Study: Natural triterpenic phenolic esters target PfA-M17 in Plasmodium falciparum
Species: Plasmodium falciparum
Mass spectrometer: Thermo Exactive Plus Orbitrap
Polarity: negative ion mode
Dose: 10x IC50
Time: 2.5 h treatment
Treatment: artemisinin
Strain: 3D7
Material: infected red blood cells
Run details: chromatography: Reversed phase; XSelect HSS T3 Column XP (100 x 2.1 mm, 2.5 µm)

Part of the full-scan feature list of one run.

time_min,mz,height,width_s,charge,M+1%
18.15,537.352,5.4e5,11,1,30
18.15,285.257,4.1e5,5,-,-
18.15,288.161,4.0e5,6,-,-
18.15,526.347,4.0e5,9,1,23
18.16,529.347,3.8e6,6,1,28
18.16,317.206,2.5e6,8,1,15
18.16,434.301,2.1e6,6,1,30
18.16,284.250,1.2e6,6,-,-
18.16,441.295,4.6e5,25,1,26
18.17,470.321,1.4e6,8,1,27
18.17,310.164,1.1e6,7,1,21
18.17,543.362,7.0e5,11,1,33
18.17,362.217,6.0e5,6,1,20
18.17,538.347,3.9e5,12,1,33
18.18,282.243,1.0e6,6,1,19
18.19,284.186,2.5e6,12,-,-
18.19,303.191,9.3e5,7,1,15
18.19,538.384,5.0e5,9,1,32
18.19,509.430,4.1e5,5,-,-
18.19,576.399,3.8e5,8,-,-
18.20,495.342,1.9e6,11,1,27
18.20,399.357,1.7e6,6,1,25
18.20,525.425,4.8e5,7,1,31
18.20,531.290,3.7e5,4,-,-
18.20,255.170,1.7e6,7,1,13
18.21,346.186,4.5e5,7,-,-
18.21,302.232,3.9e5,6,-,-
18.22,483.342,1.1e6,5,1,23
18.22,555.326,9.4e5,3,1,23
18.22,455.347,9.1e5,4,1,24
18.22,370.258,8.0e5,10,-,-
18.22,540.399,5.7e5,7,-,-
18.23,356.279,8.9e5,6,1,23
18.23,384.274,5.3e5,5,-,-
18.24,441.331,3.5e6,6,1,25
18.24,274.165,1.3e6,15,1,14
18.24,451.316,1.1e6,8,1,26
18.24,383.290,1.1e6,11,1,22
18.24,527.440,7.3e5,7,1,33
18.24,270.161,5.1e5,4,-,-
18.24,539.368,4.9e5,7,-,-
18.25,304.175,3.8e6,6,1,16
18.25,499.446,1.1e6,6,1,29
18.25,593.378,9.1e5,3,1,39
18.25,252.196,5.8e5,4,-,-
18.25,512.368,5.8e5,11,1,31
18.25,335.209,4.4e5,7,-,-
18.26,352.248,3.4e6,6,1,23
18.26,301.212,1.5e6,17,1,16
18.26,468.342,1.4e6,8,1,25
18.26,328.284,1.2e6,5,1,20
18.26,497.357,1.0e6,17,1,30
18.26,412.269,9.2e5,4,1,24
18.26,529.420,5.8e5,6,1,36
18.26,298.237,4.7e5,5,-,-
18.26,340.248,3.9e5,4,-,-
18.27,353.279,3.4e6,6,1,21
18.27,421.305,2.8e6,6,1,29
18.27,284.222,2.3e6,7,1,16
18.27,286.237,1.6e6,6,1,18
18.27,369.274,1.6e6,6,1,23
18.27,453.441,1.5e6,6,1,32
18.27,439.316,1.4e6,11,1,25
18.27,284.149,1.3e6,8,1,15
18.27,367.295,1.0e6,5,1,23
18.27,283.154,9.8e5,10,1,14
18.27,385.269,9.7e5,16,1,17
18.27,425.337,8.5e5,7,1,27
18.27,372.901,7.0e5,143,-,-
18.27,327.264,6.5e5,6,-,-
18.27,481.399,5.2e5,6,-,-
18.27,340.284,4.7e5,5,-,-
18.27,269.087,3.9e5,19,-,-
18.27,429.331,3.8e5,14,-,-
18.28,526.420,7.1e5,5,1,33
18.28,468.179,3.9e5,5,-,-
18.29,468.306,3.0e6,5,1,26
18.29,277.131,4.0e5,4,-,-
18.30,506.357,5.5e5,7,1,39
18.30,267.123,5.2e5,4,-,-
18.30,315.264,4.2e5,5,-,-
18.31,452.311,1.3e6,6,1,22
18.31,536.368,1.2e6,6,1,33
18.31,279.206,9.0e5,7,1,19
18.31,383.253,7.7e5,5,1,26
18.31,293.186,7.3e5,5,-,-
18.31,362.217,5.6e5,7,-,-
18.31,342.300,4.1e5,6,-,-
18.32,260.149,9.7e5,16,1,14
18.32,285.181,7.2e5,10,-,-
18.32,309.217,5.9e5,7,-,-
18.32,520.373,4.0e5,4,-,-
18.32,345.194,3.8e5,4,-,-
18.33,428.311,1.5e6,13,1,25
18.33,493.326,6.1e5,10,1,31
18.33,481.363,5.8e5,6,1,27
18.33,436.316,4.7e5,8,-,-
18.34,251.175,2.5e6,6,1,16
18.34,354.263,7.8e5,6,1,22
18.34,329.207,5.9e5,12,1,20
18.35,373.233,9.4e5,8,1,20
18.35,299.196,5.5e5,10,-,-
18.36,438.284,1.1e6,4,1,26
18.36,509.321,7.5e5,5,1,26
18.36,556.357,5.8e5,6,1,29
18.36,296.222,1.4e6,6,1,19
18.36,475.352,5.7e5,6,1,37
18.36,468.115,3.8e5,6,2,43
18.37,298.165,2.1e6,3,1,17
18.37,481.326,1.2e6,8,1,32
18.37,440.300,4.1e5,5,-,-
18.37,470.310,3.7e5,6,-,-
18.38,311.196,2.2e6,6,1,15
18.38,523.336,2.1e6,5,1,27
18.38,454.279,1.7e6,4,1,25
18.38,315.199,7.5e5,15,-,-
18.38,411.321,6.6e5,8,1,24
18.38,298.191,5.2e5,6,-,-
18.38,368.315,4.7e5,7,-,-
18.38,475.277,3.8e5,4,-,-
18.39,456.295,1.6e6,5,1,26
18.39,595.394,1.3e6,4,1,33
18.39,491.347,1.2e6,5,1,34
18.39,526.336,1.1e6,4,1,30
18.39,385.305,9.4e5,9,1,25
18.39,326.213,6.0e5,6,-,-
18.39,261.196,4.8e5,6,-,-
18.39,459.294,4.6e5,4,-,-
18.39,612.420,4.5e5,8,1,35
18.39,628.414,3.9e5,4,-,-
18.39,597.374,3.8e5,4,-,-
18.40,525.352,3.9e6,6,1,33
18.40,528.352,3.9e6,4,1,28
18.40,527.368,1.6e6,7,1,27
18.40,599.425,6.0e5,5,1,37
18.40,472.326,5.2e5,4,-,-
18.40,529.383,5.0e5,6,-,-
18.40,458.310,4.5e5,4,-,-
18.41,334.178,8.0e5,7,-,-
18.42,541.383,1.1e6,6,1,27
18.42,553.383,6.2e5,6,1,31
18.42,542.378,4.2e5,8,-,-
18.43,266.138,2.0e6,5,1,15
18.43,598.440,8.8e5,5,1,31
18.43,567.399,5.0e5,7,-,-
18.44,298.210,8.3e5,6,1,18
18.44,269.194,7.6e5,8,-,-
18.44,332.222,4.1e5,6,-,-
18.44,596.425,4.0e5,7,1,43
18.46,367.295,1.8e6,6,1,22
18.46,294.242,6.7e5,7,-,-
18.46,601.404,6.0e5,5,1,31
18.46,250.180,5.7e5,8,-,-
18.46,360.291,4.9e5,5,-,-
18.46,636.492,3.8e5,17,-,-
18.47,469.362,1.0e6,16,1,29
18.47,485.321,6.0e5,6,-,-
18.47,318.190,4.6e5,7,-,-
18.48,397.305,1.6e6,9,1,25
18.48,365.243,7.3e5,6,1,26
18.48,470.394,3.8e5,11,-,-
18.49,344.242,2.1e6,6,1,21
18.49,319.214,4.3e5,6,-,-
18.50,283.237,6.9e5,6,-,-
18.51,356.206,3.2e6,6,1,20
18.51,457.399,1.2e6,8,1,30
18.51,337.285,8.1e5,7,1,24
18.51,285.180,7.0e5,6,-,-
18.51,282.198,4.4e5,4,-,-
18.51,282.214,3.8e5,7,-,-
18.51,581.414,1.5e6,6,1,31
18.51,492.331,1.1e6,8,1,29
18.51,471.342,9.2e5,8,1,27
18.51,551.368,8.8e5,4,1,30
18.51,526.419,6.2e5,4,1,30
18.51,493.363,5.1e5,7,1,36
18.51,498.341,3.9e5,4,-,-
18.51,510.342,3.9e5,10,-,-
18.52,510.388,2.0e6,7,1,30
18.52,545.378,8.0e5,17,1,29
18.52,424.305,4.8e5,6,1,24
18.53,573.405,3.8e6,4,1,34
18.53,511.373,2.2e6,5,1,28
18.53,567.471,2.2e6,6,1,34
18.53,539.368,1.9e6,6,1,28
18.53,370.258,1.8e6,6,1,21
18.53,565.419,1.7e6,4,1,34
18.53,401.336,1.2e6,10,1,23
18.53,572.409,9.6e5,4,-,-
18.53,304.192,7.7e5,5,-,-
18.53,253.167,5.2e5,4,-,-
18.53,528.399,3.7e5,7,-,-
18.54,318.182,2.3e6,6,1,18
18.54,583.466,7.7e5,6,1,33
18.54,442.315,5.5e5,6,1,30
18.54,331.237,4.9e5,6,-,-
18.54,535.373,3.9e5,6,-,-
18.54,401.300,3.9e5,8,-,-
18.55,523.373,3.8e6,4,1,30
18.55,485.357,5.5e5,6,1,34
